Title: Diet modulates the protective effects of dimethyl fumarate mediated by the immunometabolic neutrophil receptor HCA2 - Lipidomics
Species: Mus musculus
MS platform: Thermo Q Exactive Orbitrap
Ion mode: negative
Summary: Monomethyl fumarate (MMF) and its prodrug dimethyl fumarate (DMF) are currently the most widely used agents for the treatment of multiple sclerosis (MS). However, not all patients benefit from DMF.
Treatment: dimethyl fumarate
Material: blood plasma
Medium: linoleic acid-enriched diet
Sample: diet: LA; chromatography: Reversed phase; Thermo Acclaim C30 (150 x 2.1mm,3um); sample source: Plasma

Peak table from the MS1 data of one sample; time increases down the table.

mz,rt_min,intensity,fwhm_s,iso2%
1557.169,12.96,6.3e5,11,-
1766.149,12.96,5.7e5,11,-
778.578,12.96,4.0e5,24,-
438.098,12.96,3.2e5,11,-
2543.787,13.02,8.5e5,27,-
2498.848,13.02,4.6e5,16,-
1131.601,13.02,2.0e5,27,-
572.432,13.08,1.2e6,13,-
1824.175,13.08,9.8e5,17,58
2611.769,13.08,4.5e5,13,-
1779.244,13.08,4.4e5,17,55
2567.837,13.08,4.2e5,13,51
991.635,13.08,3.8e5,23,-
810.566,13.08,3.7e5,13,-
2679.755,13.08,2.7e5,13,-
1678.172,13.08,2.3e5,9,-
2635.830,13.08,2.3e5,13,-
1847.232,13.08,2.0e5,23,59
1705.193,13.08,2.0e5,28,-
828.580,13.08,1.8e5,53,-
1774.178,13.08,1.5e5,16,-
1104.559,13.13,7.1e5,40,-
908.639,13.13,6.9e5,20,-
361.164,13.13,5.1e5,59,-
1892.160,13.13,4.6e5,17,69
1960.147,13.13,2.2e5,16,-
982.601,13.13,2.1e5,50,-
1962.163,13.13,1.8e5,13,-
958.557,13.13,1.6e5,29,-
944.622,13.13,1.6e5,20,-
2637.805,13.13,1.5e5,16,86
2682.773,13.13,1.3e5,16,-
1030.556,13.13,1.3e5,16,-
892.566,13.13,1.2e5,13,-
960.558,13.13,7.8e4,29,-
1028.543,13.13,6.5e4,29,-
870.669,13.18,4.1e5,17,-
894.629,13.18,4.0e5,17,26
1172.547,13.18,3.4e5,43,-
1614.252,13.18,2.9e5,14,55
890.568,13.18,2.6e5,41,-
917.586,13.18,2.0e5,27,-
1114.513,13.18,1.2e5,20,-
1047.531,13.18,1.2e5,17,-
925.602,13.18,1.2e5,35,-
1026.544,13.18,1.1e5,37,-
2706.782,13.18,1.1e5,13,-
1012.610,13.18,8.6e4,26,-
1080.593,13.18,7.4e4,40,-
1480.890,13.24,1.2e6,17,-
1714.218,13.24,1.0e6,20,52
866.628,13.24,8.7e5,20,-
1782.205,13.24,6.8e5,23,52
872.639,13.24,4.9e5,20,-
1850.193,13.24,4.7e5,20,56
860.585,13.24,4.6e5,14,-
1211.802,13.24,3.7e5,14,-
718.540,13.24,2.7e5,14,-
1165.794,13.24,2.5e5,14,-
1685.246,13.24,2.1e5,20,36
1986.167,13.24,1.5e5,23,61
1669.286,13.24,1.4e5,17,-
1682.242,13.24,1.3e5,14,-
1697.254,13.24,1.2e5,14,43
818.622,13.24,1.1e5,17,-
1739.216,13.24,1.0e5,17,-
2664.797,13.24,1.0e5,17,-
1799.189,13.24,8.8e4,14,-
1548.880,13.24,8.0e4,20,-
1867.182,13.24,7.3e4,14,-
897.634,13.30,1.1e6,17,-
1062.589,13.30,9.9e5,43,23
1672.247,13.30,7.8e5,17,52
1740.233,13.30,4.9e5,17,60
1808.221,13.30,3.6e5,14,-
950.613,13.30,3.3e5,20,-
848.596,13.30,3.1e5,23,-
1918.180,13.30,2.3e5,20,63
902.650,13.30,2.2e5,20,-
940.628,13.30,2.2e5,17,-
1876.208,13.30,2.2e5,20,64
1048.805,13.30,2.1e5,13,-
796.549,13.30,1.9e5,17,-
1753.231,13.30,1.5e5,20,-
2596.821,13.30,1.5e5,17,-
1944.203,13.30,1.4e5,16,57
1008.618,13.30,1.2e5,40,-
405.190,13.30,1.0e5,36,-
1737.275,13.30,1.0e5,17,-
2012.185,13.30,9.0e4,39,-
873.675,13.30,8.6e4,20,-
943.603,13.30,7.6e4,47,-
1056.572,13.30,7.4e4,36,-
1936.178,13.30,6.8e4,23,-
827.568,13.30,6.3e4,98,-
842.631,13.36,9.4e5,31,-
965.622,13.36,3.8e5,20,-
790.601,13.36,3.5e5,20,-
844.657,13.36,3.3e5,13,-
1033.608,13.36,2.1e5,23,-
844.551,13.36,2.0e5,13,-
1004.554,13.36,1.6e5,17,-
916.580,13.36,1.5e5,44,-
1559.184,13.36,1.3e5,13,-
984.571,13.36,1.3e5,36,82
1072.543,13.36,1.3e5,10,-
1053.561,13.36,1.2e5,46,-
1101.597,13.36,1.2e5,19,-
792.599,13.36,1.1e5,10,-
1011.590,13.36,9.1e4,43,-
1695.156,13.36,8.8e4,13,-
782.610,13.36,8.4e4,19,-
2054.150,13.36,7.7e4,30,-
812.546,13.41,1.1e6,16,13
752.562,13.41,8.8e5,16,-
880.533,13.41,4.3e5,16,-
881.679,13.41,4.1e5,16,-
891.602,13.41,3.3e5,16,-
1173.551,13.41,2.0e5,43,-
865.584,13.41,1.5e5,12,-
1532.165,13.41,1.3e5,13,-
820.552,13.41,1.3e5,12,-
1626.166,13.41,1.1e5,13,-
1601.153,13.41,9.9e4,13,-
949.666,13.41,7.5e4,12,-
1124.559,13.41,7.1e4,36,-
1169.588,13.41,7.0e4,15,-
786.648,13.41,6.9e4,12,-
868.647,13.47,7.5e5,22,-
948.520,13.47,2.8e5,16,-
1240.533,13.47,1.9e5,40,-
1016.508,13.47,1.9e5,12,-
1052.556,13.47,1.1e5,39,-
1121.548,13.47,9.8e4,40,-
1084.496,13.47,8.7e4,15,-
714.548,13.47,6.3e4,15,-
978.606,13.47,6.0e4,12,-
1060.573,13.47,5.9e4,26,-
1468.892,13.51,9.4e5,15,41
1456.893,13.51,8.2e5,15,35
1381.861,13.51,3.5e5,15,40
896.687,13.51,2.9e5,12,-
1308.521,13.51,1.2e5,37,-
1449.850,13.51,1.2e5,12,-
898.583,13.51,1.1e5,95,-
1524.880,13.51,1.1e5,12,-
910.618,13.51,1.0e5,18,-
936.637,13.51,9.3e4,15,-
839.602,13.51,8.8e4,12,-
1189.535,13.51,8.4e4,26,-
992.586,13.51,7.7e4,40,-
1094.532,13.51,7.3e4,37,-
821.615,13.51,6.7e4,25,-
1004.622,13.51,6.3e4,23,-
934.662,13.51,5.8e4,12,-
1257.522,13.51,5.2e4,39,-
1148.574,13.51,5.2e4,20,-
971.599,13.51,4.5e4,23,-
1216.566,13.51,4.0e4,23,-
831.658,13.56,1.1e6,31,7
1494.909,13.56,5.4e5,14,36
920.648,13.56,4.3e5,15,20
812.585,13.56,2.1e5,14,-
771.636,13.56,1.9e5,31,-
894.664,13.56,1.8e5,17,-
899.646,13.56,1.8e5,30,-
529.464,13.56,1.8e5,11,-
916.651,13.56,1.2e5,17,-
967.635,13.56,1.1e5,27,-
1100.839,13.56,1.0e5,12,-
988.636,13.56,9.4e4,12,-
1562.895,13.56,7.9e4,12,-
1035.625,13.56,6.8e4,14,-
1103.611,13.56,6.0e4,11,-
1034.559,13.56,5.2e4,48,-
1444.496,13.56,4.4e4,20,-
1128.558,13.56,4.1e4,14,-
1512.486,13.56,3.5e4,12,-
786.569,13.62,5.3e5,17,-
612.559,13.62,2.0e5,11,-
1059.625,13.62,1.9e5,43,-
566.553,13.62,1.1e5,11,-
1076.604,13.62,1.1e5,40,-
854.556,13.62,8.4e4,11,-
1195.603,13.62,7.9e4,17,-
1188.531,13.62,7.1e4,46,-
525.433,13.62,4.0e4,14,-
602.915,13.62,3.7e4,14,-
1390.531,13.62,3.7e4,11,-
1034.740,13.66,4.4e5,14,20
1334.537,13.66,1.8e5,33,34
988.734,13.66,1.6e5,11,-
1127.614,13.66,1.1e5,37,-
1102.727,13.66,1.1e5,11,-
1212.581,13.66,8.2e4,36,-
797.648,13.66,5.1e4,17,-
841.619,13.66,4.9e4,20,-
940.555,13.66,3.6e4,17,-
1130.576,13.70,6.4e5,43,20
862.600,13.70,4.7e5,20,-
